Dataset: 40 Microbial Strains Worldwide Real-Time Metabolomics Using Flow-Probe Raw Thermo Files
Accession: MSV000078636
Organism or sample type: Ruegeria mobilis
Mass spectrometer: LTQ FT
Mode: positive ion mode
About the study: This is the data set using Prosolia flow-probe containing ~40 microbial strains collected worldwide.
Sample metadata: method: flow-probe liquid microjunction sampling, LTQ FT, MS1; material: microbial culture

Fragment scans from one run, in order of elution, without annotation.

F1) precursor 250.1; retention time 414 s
96.9 / 8.16;
139.9 / 13.26;
153.9 / 7.04;
190.9 / 12.73;
191.8 / 7.31;
205.0 / 8.93;
213.8 / 65.97;
221.0 / 10.41;
222.9 / 29.10;
224.9 / 7.56;
230.9 / 100.00;
231.9 / 40.31;
232.9 / 35.03;
240.8 / 26.22

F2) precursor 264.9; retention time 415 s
80.7 / 10.59;
82.8 / 10.71;
196.7 / 100.00;
204.9 / 9.03;
206.7 / 80.27;
207.9 / 9.07;
236.0 / 7.45;
245.9 / 16.44;
246.8 / 44.41;
247.9 / 9.08;
248.9 / 61.38;
249.9 / 14.97;
250.8 / 34.08;
251.8 / 8.04

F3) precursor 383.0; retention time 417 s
256.7 / 14.77;
264.8 / 10.53;
265.8 / 25.63;
266.8 / 15.62;
267.9 / 10.33;
321.9 / 11.18;
322.8 / 8.35;
323.8 / 100.00;
324.8 / 22.28;
325.8 / 37.26;
341.5 / 11.55;
364.1 / 27.10;
365.0 / 97.02;
366.0 / 61.18

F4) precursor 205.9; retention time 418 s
62.7 / 24.74;
80.7 / 87.40;
90.7 / 10.27;
122.8 / 4.10;
143.8 / 11.24;
144.8 / 22.90;
146.7 / 4.22;
149.0 / 3.75;
169.8 / 7.94;
177.0 / 9.36;
186.9 / 59.72;
187.9 / 100.00;
188.9 / 53.61;
190.8 / 5.45

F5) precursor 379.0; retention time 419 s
186.9 / 45.73;
260.8 / 29.44;
262.8 / 76.71;
310.9 / 22.55;
317.8 / 36.01;
318.8 / 33.74;
319.9 / 100.00;
320.8 / 57.37;
321.9 / 42.80;
335.1 / 26.29;
343.0 / 20.39;
360.0 / 81.05;
361.0 / 81.59;
362.0 / 40.62

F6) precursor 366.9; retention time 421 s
139.8 / 9.30;
249.9 / 20.59;
250.9 / 10.19;
252.9 / 9.70;
306.9 / 9.55;
307.8 / 100.00;
308.8 / 43.21;
309.9 / 30.25;
325.7 / 9.59;
329.9 / 10.49;
330.9 / 8.12;
348.0 / 22.01;
349.0 / 27.27;
350.0 / 27.51

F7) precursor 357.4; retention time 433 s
266.9 / 15.59;
267.9 / 35.94;
268.9 / 27.37;
269.9 / 10.05;
284.8 / 46.22;
285.8 / 100.00;
286.8 / 73.63;
287.8 / 9.05;
296.8 / 5.00;
298.8 / 9.03;
338.0 / 14.94;
339.0 / 11.86;
340.0 / 12.81;
341.0 / 5.79

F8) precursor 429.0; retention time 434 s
311.8 / 19.91;
312.8 / 27.25;
340.9 / 23.12;
358.5 / 40.38;
359.8 / 21.35;
360.8 / 19.82;
367.9 / 33.72;
369.8 / 100.00;
370.8 / 29.57;
371.9 / 51.51;
392.0 / 20.13;
409.9 / 36.91;
411.1 / 32.64;
412.0 / 21.98

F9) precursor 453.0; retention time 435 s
333.9 / 17.36;
335.9 / 18.08;
336.8 / 33.40;
384.7 / 34.59;
391.9 / 20.26;
392.9 / 18.38;
393.9 / 49.95;
394.9 / 42.48;
395.9 / 37.16;
416.0 / 25.20;
417.0 / 25.27;
433.9 / 34.74;
435.1 / 100.00;
436.0 / 35.01

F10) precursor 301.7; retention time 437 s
139.8 / 12.18;
187.0 / 15.50;
232.9 / 62.99;
240.8 / 13.98;
242.7 / 79.30;
243.8 / 28.61;
244.8 / 34.25;
254.9 / 13.82;
262.9 / 12.11;
264.9 / 30.71;
265.9 / 26.56;
282.9 / 100.00;
284.0 / 42.94;
285.0 / 24.71

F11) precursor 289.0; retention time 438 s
96.7 / 1.66;
177.0 / 1.50;
186.0 / 1.55;
213.9 / 10.07;
220.9 / 2.53;
227.9 / 9.69;
228.9 / 2.13;
229.9 / 100.00;
230.8 / 4.37;
231.9 / 3.11;
244.9 / 1.60;
269.9 / 19.81;
270.9 / 12.46;
271.9 / 8.47

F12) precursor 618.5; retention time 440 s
414.2 / 76.32;
499.0 / 41.24;
499.9 / 52.49;
500.9 / 100.00;
501.8 / 93.51;
502.8 / 68.99;
559.0 / 50.05;
560.0 / 69.19;
560.8 / 53.03;
581.0 / 68.90;
582.0 / 60.74;
599.2 / 81.49;
600.2 / 77.15;
601.1 / 46.80
